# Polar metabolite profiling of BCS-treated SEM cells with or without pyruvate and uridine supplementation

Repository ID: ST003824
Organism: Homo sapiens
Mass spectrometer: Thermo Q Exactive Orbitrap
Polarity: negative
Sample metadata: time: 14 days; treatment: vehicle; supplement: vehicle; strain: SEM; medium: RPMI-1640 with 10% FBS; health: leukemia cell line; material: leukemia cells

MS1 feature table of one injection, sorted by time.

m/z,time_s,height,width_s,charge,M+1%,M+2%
184.952,214,4.4e5,9,-,-,-
94.996,214,4.3e5,13,-,-,-
297.153,214,2.1e5,5,-,-,-
126.990,214,2.0e5,9,-,-,-
111.986,214,1.5e5,9,-,-,-
148.946,214,1.3e5,13,-,-,-
341.957,214,1.0e5,15,-,-,-
248.080,215,7.3e4,6,-,-,-
426.967,216,1.3e6,22,-,-,-
294.960,216,1.2e6,40,-,-,-
111.994,216,6.2e5,13,-,-,-
127.971,216,5.8e5,23,-,-,-
153.988,216,5.7e5,7,-,-,-
426.976,216,5.1e5,16,-,-,-
844.898,216,4.8e5,12,-,-,-
275.987,216,4.6e5,15,-,-,-
190.970,216,3.2e5,21,-,-,-
223.028,216,2.0e5,6,-,-,-
114.968,217,1.4e6,51,-,-,-
426.706,217,4.0e5,30,-,-,-
106.736,217,3.9e5,24,-,-,-
139.023,217,2.4e5,6,-,-,-
83.991,217,2.4e5,13,-,-,-
626.954,217,1.8e5,4,-,-,-
230.962,217,1.7e5,7,-,-,-
269.049,217,1.2e5,6,-,-,-
153.007,219,9.8e5,32,-,-,-
261.958,219,8.0e5,24,-,-,-
187.960,219,3.8e5,18,-,-,-
402.967,219,2.2e5,16,-,-,-
162.002,219,2.1e5,6,-,-,-
264.160,219,1.8e5,8,-,-,-
294.179,219,1.1e5,6,-,-,-
111.009,220,1.3e6,19,-,-,-
101.024,220,1.1e6,12,-,-,-
73.029,220,4.7e5,9,-,-,-
144.959,220,4.4e5,19,-,-,-
290.956,220,4.1e5,11,-,-,-
154.996,220,4.0e5,6,-,-,-
85.029,220,4.0e5,36,-,-,-
220.018,220,3.7e5,14,-,-,-
87.009,220,3.4e5,13,-,-,-
156.966,222,8.1e5,26,-,-,-
153.988,222,7.2e5,6,-,-,-
139.963,222,6.5e5,18,-,-,-
184.895,222,2.5e5,18,-,-,-
426.877,223,8.8e5,19,-,-,-
383.949,223,3.2e5,21,-,-,-
99.009,223,9.3e5,21,-,-,-
618.957,223,7.7e5,7,-,-,-
130.023,223,5.1e5,10,-,-,-
94.996,225,1.3e6,10,-,-,-
185.960,225,1.1e6,41,-,-,-
164.017,225,4.9e5,18,-,-,-
80.980,225,3.0e5,7,-,-,-
396.175,225,2.8e5,6,-,-,-
395.187,226,6.7e5,9,-,-,-
268.046,226,1.3e6,24,-,-,-
123.998,226,1.1e6,12,-,-,-
120.009,226,4.5e5,84,-,-,-
152.939,226,3.0e5,15,-,-,-
335.946,226,3.0e5,11,-,-,-
586.991,227,3.1e5,9,-,-,-
366.969,228,9.8e5,7,-,-,-
106.996,228,8.0e5,15,-,-,-
824.911,229,1.2e6,16,-,-,-
200.956,229,7.9e5,31,-,-,-
141.955,229,6.1e5,28,-,-,-
384.943,229,4.3e5,20,-,-,-
88.106,230,4.2e5,9,-,-,-
128.964,232,1.1e6,40,-,-,-
153.988,233,1.2e6,6,-,-,-
155.963,233,5.3e5,6,-,-,-
275.013,233,3.3e5,6,-,-,-
202.987,236,8.5e5,6,-,-,-
88.106,236,5.5e5,7,-,-,-
278.983,236,4.8e5,18,-,-,-
230.946,238,1.3e6,40,-,-,-
152.971,238,1.1e6,6,-,-,-
139.023,238,8.1e5,19,-,-,-
395.925,239,7.6e5,18,-,-,-
82.996,239,9.3e5,13,-,-,-
394.742,240,9.8e5,6,-,-,-
594.978,241,9.4e5,17,-,-,-
154.993,241,8.9e5,10,-,-,-
353.974,241,8.3e5,25,-,-,-
151.993,241,7.2e5,7,-,-,-
92.014,241,6.1e5,6,-,-,-
197.480,242,1.2e6,10,-,-,-
136.994,242,9.8e5,7,-,-,-
175.486,242,8.4e5,7,-,-,-
139.029,242,7.3e5,18,-,-,-
812.923,244,1.0e6,23,-,-,-
199.990,244,9.0e5,7,-,-,-
205.982,244,8.0e5,7,-,-,-
228.008,244,7.3e5,16,-,-,-
88.107,245,8.0e5,16,-,-,-
307.022,248,1.0e6,23,-,-,-
260.013,248,6.1e5,10,-,-,-
243.989,248,4.9e5,10,-,-,-
395.941,248,1.1e6,9,-,-,-
168.045,248,9.1e5,12,-,-,-
260.969,248,8.9e5,10,-,-,-
229.016,248,7.5e5,13,-,-,-
184.965,250,8.4e5,6,-,-,-
154.993,251,1.0e6,12,-,-,-
812.922,251,9.9e5,6,-,-,-
155.976,252,1.4e6,37,-,-,-
243.985,252,1.3e6,4,-,-,-
258.011,252,1.3e6,7,-,-,-
303.957,254,6.4e5,6,-,-,-
140.990,254,1.1e6,6,-,-,-
824.911,254,1.0e6,6,-,-,-
207.982,254,9.7e5,16,-,-,-
307.033,255,5.3e5,6,-,-,-
149.997,255,1.3e6,15,-,-,-
175.486,257,1.2e6,6,-,-,-
263.973,257,6.5e5,19,-,-,-
222.982,258,9.7e5,7,-,-,-
151.994,260,1.3e6,15,-,-,-
138.942,260,9.5e5,10,-,-,-
185.960,260,8.9e5,7,-,-,-
229.998,261,1.3e6,16,-,-,-
167.005,261,1.2e6,6,-,-,-
167.988,263,1.2e6,7,-,-,-
258.025,264,1.4e6,12,-,-,-
207.982,264,1.2e6,9,-,-,-
200.013,264,1.1e6,15,-,-,-
278.983,264,1.0e6,3,-,-,-
246.985,264,9.8e5,15,-,-,-
243.988,265,6.6e5,13,-,-,-
197.977,266,1.3e6,10,-,-,-
170.991,266,1.1e6,9,-,-,-
134.047,266,9.3e5,10,-,-,-
88.107,267,1.2e6,6,-,-,-
200.985,267,1.1e6,6,-,-,-
140.991,267,9.5e5,9,-,-,-
242.004,270,1.3e6,5,-,-,-
307.015,271,1.2e6,6,-,-,-
263.972,271,1.1e6,7,-,-,-
259.094,271,8.6e5,8,-,-,-
399.959,271,6.8e5,3,-,-,-
307.127,273,7.3e5,4,-,-,-
229.998,274,1.3e6,10,-,-,-
170.991,274,1.2e6,6,-,-,-
259.948,275,5.3e5,15,-,-,-
399.967,277,9.8e5,9,-,-,-
382.947,279,7.3e5,7,-,-,-
167.004,280,1.3e6,16,-,-,-
350.953,281,6.5e5,13,-,-,-
212.017,282,1.3e6,9,-,-,-
197.006,282,1.2e6,10,-,-,-
170.958,282,1.2e6,6,-,-,-
205.991,282,1.1e6,7,-,-,-
259.872,282,8.6e5,7,-,-,-
353.974,283,1.3e6,8,-,-,-
151.994,285,1.4e6,7,-,-,-
275.012,286,9.9e5,6,-,-,-
399.959,286,9.2e5,10,-,-,-
263.972,290,9.1e5,7,-,-,-
260.013,292,9.4e5,7,-,-,-
229.998,292,9.0e5,5,-,-,-
189.979,293,1.3e6,6,-,-,-
275.013,295,5.8e5,12,-,-,-
185.965,295,1.1e6,7,-,-,-
350.953,296,7.1e5,12,-,-,-
205.982,296,1.2e6,7,-,-,-
141.985,296,1.1e6,7,-,-,-
278.997,305,9.1e5,4,-,-,-
173.006,307,1.3e6,6,-,-,-
167.004,308,9.2e5,9,-,-,-
353.974,311,1.3e6,10,-,-,-
395.065,312,1.2e6,6,-,-,-
350.953,312,5.8e5,6,-,-,-
260.013,315,1.0e6,19,-,-,-
278.997,315,7.3e5,7,-,-,-
306.842,317,1.2e6,6,-,-,-
78.905,318,1.3e6,76,-,-,-
307.128,318,8.6e5,13,-,-,-
395.757,321,1.3e6,5,-,-,-
201.996,321,1.0e6,6,-,-,-
156.001,321,1.0e6,6,-,-,-
138.942,321,9.9e5,12,-,-,-
167.988,323,1.4e6,25,-,-,-
260.013,325,1.1e6,16,-,-,-
396.177,326,1.1e6,22,-,-,-
206.990,327,1.3e6,6,-,-,-
263.972,327,8.3e5,6,-,-,-
307.128,331,8.9e5,5,-,-,-
168.045,333,1.1e6,10,-,-,-
243.989,337,1.0e6,34,-,-,-
399.959,337,9.8e5,9,-,-,-
76.748,337,7.6e5,9,-,-,-
88.108,339,1.1e6,13,-,-,-
257.938,341,1.2e6,6,-,-,-
78.905,342,1.3e6,28,-,-,-
147.015,342,8.7e5,6,-,-,-
168.045,343,1.4e6,9,-,-,-
138.943,345,1.0e6,6,-,-,-
243.985,346,1.2e6,7,-,-,-
